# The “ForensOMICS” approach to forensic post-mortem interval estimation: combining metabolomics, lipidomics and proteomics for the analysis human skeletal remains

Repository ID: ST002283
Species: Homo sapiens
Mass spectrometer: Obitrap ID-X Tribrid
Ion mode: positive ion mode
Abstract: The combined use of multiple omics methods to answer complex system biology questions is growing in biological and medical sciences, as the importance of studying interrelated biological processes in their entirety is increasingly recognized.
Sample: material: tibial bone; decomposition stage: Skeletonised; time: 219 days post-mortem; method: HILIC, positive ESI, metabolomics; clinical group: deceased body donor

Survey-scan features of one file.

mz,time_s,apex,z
538.3444,596,4.0e4,-
253.1268,596,3.4e4,-
359.1924,598,4.6e4,-
256.1510,598,3.6e4,-
378.1751,599,1.2e5,-
206.1132,599,8.4e4,-
233.0869,599,7.1e4,-
398.2034,599,6.5e4,1
126.0911,599,6.2e4,-
484.2033,599,3.7e4,-
315.1771,599,3.7e4,-
581.2559,599,3.3e4,-
228.0951,599,3.3e4,-
211.1050,599,1.3e5,-
357.1767,599,7.2e4,-
684.8376,599,5.3e4,2
435.1962,599,5.1e4,-
461.2120,599,4.1e4,-
129.0656,599,3.9e4,-
778.5464,599,3.1e4,-
181.4626,600,3.4e4,-
372.1879,600,7.3e4,-
469.2402,600,3.4e4,-
596.7120,600,3.4e4,-
323.0644,600,3.2e4,-
554.0584,600,3.1e4,-
301.0824,601,4.7e4,-
229.1180,601,4.1e4,-
301.1502,603,1.4e5,1
454.2295,603,4.1e4,-
125.9859,603,1.4e5,-
281.1215,606,1.6e5,-
407.0021,606,3.4e4,-
125.9859,606,1.3e5,-
339.0147,606,1.2e5,-
132.0652,606,1.1e5,-
332.9975,606,4.4e4,-
493.9843,606,3.5e4,-
865.5940,606,3.1e4,-
307.1370,607,1.2e5,-
